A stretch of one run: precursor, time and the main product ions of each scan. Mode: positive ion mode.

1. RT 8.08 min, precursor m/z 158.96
[
157.083 Th, 100
146.961 Th, 5
135.945 Th, 11
128.951 Th, 19
113.964 Th, 5
55.935 Th, 7
]

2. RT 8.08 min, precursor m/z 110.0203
[
97.010 Th, 8
96.010 Th, 17
88.024 Th, 21
88.005 Th, 7
87.004 Th, 100
86.007 Th, 4
79.018 Th, 18
56.966 Th, 14
]

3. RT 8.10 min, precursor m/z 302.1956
[
302.195 Th, 17
123.117 Th, 29
103.095 Th, 5
102.092 Th, 100
81.070 Th, 4
62.061 Th, 6
]

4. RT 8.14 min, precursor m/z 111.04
[
97.010 Th, 11
96.010 Th, 17
88.024 Th, 29
88.005 Th, 8
87.004 Th, 100
79.018 Th, 24
77.999 Th, 5
56.966 Th, 17
]

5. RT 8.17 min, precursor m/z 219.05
[
219.053 Th, 16
217.104 Th, 100
209.069 Th, 21
207.053 Th, 5
205.158 Th, 6
194.943 Th, 18
191.059 Th, 40
190.963 Th, 10
189.043 Th, 13
178.950 Th, 17
177.007 Th, 8
172.952 Th, 17
167.023 Th, 6
154.969 Th, 5
151.027 Th, 17
149.012 Th, 13
133.017 Th, 14
131.001 Th, 5
102.092 Th, 6
98.984 Th, 5
56.965 Th, 7
]

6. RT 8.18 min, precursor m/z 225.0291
[
207.185 Th, 19
179.955 Th, 6
178.997 Th, 32
177.956 Th, 12
161.969 Th, 5
160.987 Th, 54
159.969 Th, 15
155.982 Th, 65
149.023 Th, 7
142.976 Th, 5
141.958 Th, 6
137.971 Th, 100
131.974 Th, 16
125.071 Th, 7
119.960 Th, 37
117.980 Th, 6
113.964 Th, 15
101.950 Th, 54
]

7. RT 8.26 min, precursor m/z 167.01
[
148.087 Th, 5
143.997 Th, 6
125.986 Th, 5
125.090 Th, 7
125.071 Th, 9
124.087 Th, 90
102.970 Th, 11
84.960 Th, 100
]

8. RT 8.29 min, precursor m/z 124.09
[
124.087 Th, 58
122.081 Th, 5
104.071 Th, 4
97.029 Th, 4
88.024 Th, 72
84.960 Th, 8
79.018 Th, 100
70.013 Th, 13
56.965 Th, 32
]

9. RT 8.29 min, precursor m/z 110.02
[
97.010 Th, 11
96.010 Th, 21
88.023 Th, 23
88.005 Th, 9
87.004 Th, 100
79.018 Th, 21
77.999 Th, 6
56.965 Th, 15
]

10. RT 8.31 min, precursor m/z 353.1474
[
307.143 Th, 7
260.080 Th, 4
237.064 Th, 33
230.139 Th, 16
220.057 Th, 9
219.053 Th, 100
209.069 Th, 38
207.054 Th, 6
192.061 Th, 5
191.059 Th, 63
189.043 Th, 9
151.027 Th, 9
133.017 Th, 5
124.087 Th, 6
107.967 Th, 11
]

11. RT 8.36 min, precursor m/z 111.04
[
98.007 Th, 6
97.010 Th, 12
96.010 Th, 14
89.002 Th, 5
88.024 Th, 19
88.005 Th, 13
87.004 Th, 100
79.018 Th, 28
77.999 Th, 6
56.966 Th, 17
]

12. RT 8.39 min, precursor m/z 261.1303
[
261.130 Th, 100
237.064 Th, 3
220.055 Th, 1
219.053 Th, 14
210.073 Th, 1
209.069 Th, 12
207.054 Th, 4
192.063 Th, 2
191.059 Th, 24
190.963 Th, 3
189.043 Th, 7
172.952 Th, 4
151.027 Th, 7
149.012 Th, 2
133.017 Th, 6
131.002 Th, 1
120.081 Th, 2
56.965 Th, 4
]

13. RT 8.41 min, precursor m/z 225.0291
[
208.188 Th, 6
207.185 Th, 39
179.955 Th, 6
178.997 Th, 32
177.956 Th, 12
161.969 Th, 5
160.987 Th, 56
159.969 Th, 15
155.982 Th, 70
149.023 Th, 7
142.976 Th, 5
141.958 Th, 5
137.971 Th, 100
131.974 Th, 17
125.071 Th, 8
124.087 Th, 5
119.960 Th, 38
117.980 Th, 6
113.964 Th, 13
101.950 Th, 51
]

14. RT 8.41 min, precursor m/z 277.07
[
277.071 Th, 6
255.057 Th, 5
254.054 Th, 63
237.044 Th, 7
236.938 Th, 8
236.043 Th, 100
235.169 Th, 11
231.932 Th, 17
219.053 Th, 8
213.922 Th, 64
209.069 Th, 43
207.053 Th, 8
207.031 Th, 13
203.937 Th, 5
192.062 Th, 7
191.059 Th, 78
189.992 Th, 4
189.043 Th, 13
157.083 Th, 9
153.956 Th, 6
151.027 Th, 12
149.023 Th, 86
142.948 Th, 6
133.017 Th, 10
115.037 Th, 6
107.967 Th, 40
]

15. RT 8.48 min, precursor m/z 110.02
[
97.010 Th, 9
96.010 Th, 17
88.023 Th, 22
88.005 Th, 9
87.004 Th, 100
86.007 Th, 5
79.018 Th, 23
77.999 Th, 4
56.966 Th, 16
]

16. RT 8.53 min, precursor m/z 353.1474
[
307.141 Th, 6
237.064 Th, 32
230.140 Th, 10
220.057 Th, 9
219.053 Th, 100
209.069 Th, 40
207.054 Th, 6
192.062 Th, 5
191.059 Th, 69
189.043 Th, 9
151.028 Th, 8
133.017 Th, 4
107.967 Th, 12
91.058 Th, 4
]

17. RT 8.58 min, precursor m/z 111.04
[
98.008 Th, 6
97.010 Th, 13
96.010 Th, 22
89.003 Th, 4
88.024 Th, 26
88.005 Th, 9
87.004 Th, 100
79.018 Th, 22
77.999 Th, 5
56.966 Th, 18
]

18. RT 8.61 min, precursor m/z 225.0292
[
208.189 Th, 7
207.185 Th, 48
179.955 Th, 5
178.997 Th, 32
177.956 Th, 10
161.969 Th, 4
160.987 Th, 56
159.969 Th, 14
155.982 Th, 66
149.023 Th, 5
142.976 Th, 5
141.958 Th, 6
137.971 Th, 100
131.974 Th, 15
125.071 Th, 8
124.087 Th, 5
119.960 Th, 38
117.980 Th, 5
113.964 Th, 12
101.950 Th, 49
]

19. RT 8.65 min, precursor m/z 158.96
[
157.083 Th, 100
135.945 Th, 10
128.951 Th, 12
55.935 Th, 6
]

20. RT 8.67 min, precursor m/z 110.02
[
97.010 Th, 10
96.010 Th, 15
88.024 Th, 18
88.005 Th, 12
87.004 Th, 100
86.007 Th, 6
79.018 Th, 23
77.999 Th, 6
56.966 Th, 14
]

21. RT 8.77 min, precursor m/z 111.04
[
98.008 Th, 7
97.010 Th, 13
96.010 Th, 25
89.002 Th, 4
88.024 Th, 22
88.005 Th, 10
87.004 Th, 100
79.018 Th, 25
72.938 Th, 5
56.966 Th, 21
]

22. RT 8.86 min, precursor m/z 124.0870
[
124.087 Th, 70
88.024 Th, 70
84.960 Th, 5
79.018 Th, 100
70.013 Th, 15
56.966 Th, 30
]

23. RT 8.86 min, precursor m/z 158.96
[
157.083 Th, 100
146.961 Th, 6
135.945 Th, 15
128.951 Th, 25
107.950 Th, 6
55.935 Th, 10
]

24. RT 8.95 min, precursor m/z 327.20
[
174.992 Th, 11
133.086 Th, 9
98.984 Th, 100
89.060 Th, 18
]

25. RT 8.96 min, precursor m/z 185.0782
[
185.078 Th, 86
181.950 Th, 10
163.940 Th, 13
160.986 Th, 5
143.996 Th, 9
137.971 Th, 12
131.974 Th, 11
125.986 Th, 5
119.960 Th, 37
117.980 Th, 5
116.972 Th, 5
113.964 Th, 32
105.935 Th, 12
101.950 Th, 100
101.071 Th, 4
98.985 Th, 11
88.022 Th, 10
84.960 Th, 66
72.938 Th, 4
55.935 Th, 11
]

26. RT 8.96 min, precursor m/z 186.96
[
185.078 Th, 100
181.951 Th, 26
167.055 Th, 11
165.981 Th, 8
163.940 Th, 25
146.961 Th, 7
128.951 Th, 15
123.945 Th, 11
109.101 Th, 8
105.935 Th, 16
90.948 Th, 4
88.022 Th, 33
84.960 Th, 29
83.086 Th, 4
55.935 Th, 12
]

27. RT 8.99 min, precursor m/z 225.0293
[
208.189 Th, 15
207.185 Th, 100
185.078 Th, 12
178.997 Th, 27
177.956 Th, 8
160.987 Th, 50
159.969 Th, 11
155.982 Th, 46
149.023 Th, 5
142.976 Th, 6
141.958 Th, 5
137.971 Th, 81
131.974 Th, 11
125.071 Th, 7
124.087 Th, 5
119.960 Th, 46
117.980 Th, 4
113.964 Th, 11
101.950 Th, 65
]

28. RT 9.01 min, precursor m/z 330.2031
[
207.124 Th, 7
166.097 Th, 4
165.113 Th, 12
124.087 Th, 14
116.995 Th, 5
98.984 Th, 100
]

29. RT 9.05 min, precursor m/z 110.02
[
97.010 Th, 12
96.010 Th, 18
88.024 Th, 20
88.005 Th, 10
87.004 Th, 100
79.018 Th, 19
56.966 Th, 14
]

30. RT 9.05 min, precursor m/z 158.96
[
157.083 Th, 100
153.956 Th, 6
146.961 Th, 7
135.945 Th, 11
128.951 Th, 19
107.950 Th, 5
88.969 Th, 4
55.935 Th, 10
]

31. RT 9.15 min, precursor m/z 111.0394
[
98.007 Th, 6
97.010 Th, 10
96.010 Th, 12
88.024 Th, 18
88.005 Th, 12
87.004 Th, 100
79.018 Th, 21
77.999 Th, 6
56.966 Th, 15
]

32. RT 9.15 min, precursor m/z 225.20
[
208.188 Th, 15
207.185 Th, 100
200.972 Th, 7
185.078 Th, 46
179.955 Th, 4
178.997 Th, 38
177.956 Th, 6
161.970 Th, 5
160.987 Th, 73
159.969 Th, 14
155.982 Th, 30
142.976 Th, 9
141.958 Th, 6
137.971 Th, 53
131.974 Th, 6
125.071 Th, 7
124.087 Th, 5
119.960 Th, 29
113.964 Th, 6
101.950 Th, 40
]

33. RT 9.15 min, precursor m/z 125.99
[
124.087 Th, 100
93.021 Th, 9
90.020 Th, 4
84.960 Th, 22
84.045 Th, 4
84.015 Th, 8
83.061 Th, 5
81.070 Th, 5
81.015 Th, 4
]

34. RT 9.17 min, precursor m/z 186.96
[
185.078 Th, 100
163.940 Th, 7
128.951 Th, 7
105.935 Th, 6
88.022 Th, 12
84.960 Th, 13
]

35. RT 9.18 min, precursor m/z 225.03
[
208.188 Th, 13
207.185 Th, 100
200.972 Th, 6
185.078 Th, 49
178.997 Th, 36
177.956 Th, 6
161.969 Th, 6
160.987 Th, 70
159.969 Th, 14
155.982 Th, 22
142.976 Th, 10
141.958 Th, 7
137.971 Th, 47
131.974 Th, 7
125.071 Th, 5
124.087 Th, 4
119.960 Th, 31
113.964 Th, 7
101.950 Th, 45
]

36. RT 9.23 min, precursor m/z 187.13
[
187.126 Th, 10
185.078 Th, 100
181.950 Th, 9
165.981 Th, 5
163.940 Th, 7
123.945 Th, 5
88.022 Th, 13
84.960 Th, 6
55.935 Th, 5
]

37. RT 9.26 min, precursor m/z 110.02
[
97.010 Th, 12
96.010 Th, 22
88.023 Th, 15
88.005 Th, 9
87.004 Th, 100
79.018 Th, 15
56.965 Th, 13
]

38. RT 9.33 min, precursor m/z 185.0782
[
185.078 Th, 100
119.960 Th, 2
101.950 Th, 15
84.960 Th, 13
51.999 Th, 2
]

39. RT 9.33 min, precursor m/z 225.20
[
208.189 Th, 15
207.185 Th, 100
200.972 Th, 4
185.078 Th, 83
178.997 Th, 25
177.956 Th, 5
160.987 Th, 43
159.969 Th, 9
155.983 Th, 8
142.976 Th, 8
141.958 Th, 5
137.971 Th, 28
125.071 Th, 5
124.087 Th, 4
119.960 Th, 24
101.950 Th, 38
]

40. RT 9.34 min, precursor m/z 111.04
[
98.007 Th, 5
97.010 Th, 13
96.010 Th, 18
88.024 Th, 18
88.005 Th, 11
87.004 Th, 100
79.018 Th, 17
56.966 Th, 12
]

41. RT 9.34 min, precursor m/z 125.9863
[
124.087 Th, 100
93.021 Th, 7
84.960 Th, 22
84.045 Th, 4
84.015 Th, 8
83.061 Th, 5
81.015 Th, 4
]

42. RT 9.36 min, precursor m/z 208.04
[
168.076 Th, 100
162.007 Th, 7
150.066 Th, 22
143.997 Th, 36
125.986 Th, 11
120.981 Th, 16
102.970 Th, 18
87.044 Th, 5
84.960 Th, 51
]

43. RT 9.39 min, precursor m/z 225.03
[
208.189 Th, 15
207.185 Th, 100
185.078 Th, 86
178.997 Th, 19
160.987 Th, 37
159.969 Th, 7
155.983 Th, 7
142.976 Th, 6
137.971 Th, 23
125.071 Th, 4
119.960 Th, 19
101.950 Th, 29
]

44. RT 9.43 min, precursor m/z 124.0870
[
124.087 Th, 72
97.029 Th, 4
88.024 Th, 71
79.018 Th, 100
70.013 Th, 10
56.966 Th, 33
]

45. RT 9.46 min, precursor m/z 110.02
[
97.010 Th, 11
96.010 Th, 14
88.024 Th, 18
88.005 Th, 12
87.004 Th, 100
86.007 Th, 5
79.018 Th, 19
77.999 Th, 5
56.966 Th, 14
]

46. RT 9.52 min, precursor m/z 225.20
[
208.189 Th, 12
207.185 Th, 81
185.078 Th, 100
178.997 Th, 8
160.987 Th, 18
137.971 Th, 8
119.961 Th, 10
101.950 Th, 20
]

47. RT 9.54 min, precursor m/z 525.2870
[
525.287 Th, 100
185.079 Th, 1
157.083 Th, 1
107.967 Th, 12
102.091 Th, 1
]

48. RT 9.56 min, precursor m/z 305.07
[
303.139 Th, 8
283.052 Th, 7
282.049 Th, 69
265.041 Th, 8
264.038 Th, 96
254.054 Th, 8
237.064 Th, 24
237.029 Th, 5
236.044 Th, 36
235.026 Th, 10
220.057 Th, 8
219.054 Th, 100
218.033 Th, 13
209.070 Th, 6
201.043 Th, 8
191.059 Th, 13
189.044 Th, 5
185.078 Th, 20
179.022 Th, 9
176.985 Th, 6
175.976 Th, 6
161.012 Th, 33
159.981 Th, 4
142.948 Th, 30
120.981 Th, 12
113.060 Th, 4
102.971 Th, 13
84.960 Th, 35
]

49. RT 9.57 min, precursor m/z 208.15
[
168.076 Th, 100
162.007 Th, 6
150.066 Th, 24
149.071 Th, 4
143.997 Th, 29
125.986 Th, 15
120.981 Th, 6
102.971 Th, 15
87.044 Th, 4
84.960 Th, 63
]

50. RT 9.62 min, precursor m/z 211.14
[
211.144 Th, 21
169.080 Th, 10
168.076 Th, 100
150.066 Th, 16
86.097 Th, 9
]

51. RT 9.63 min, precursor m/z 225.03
[
208.188 Th, 13
207.185 Th, 86
185.078 Th, 100
178.997 Th, 6
160.987 Th, 12
137.971 Th, 6
119.960 Th, 7
101.950 Th, 12
]

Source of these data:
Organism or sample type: Nostoc punctiforme
Acquired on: Q Exactive
Preparation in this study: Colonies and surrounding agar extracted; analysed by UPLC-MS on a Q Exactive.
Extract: colony and surrounding agar
Strain: ATCC 29133 (PCC 73102)
Genotype: pks2 knockout
Medium: BG110 agar (no nitrogen)
Data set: Nostoc punctiforme ATCC 29133
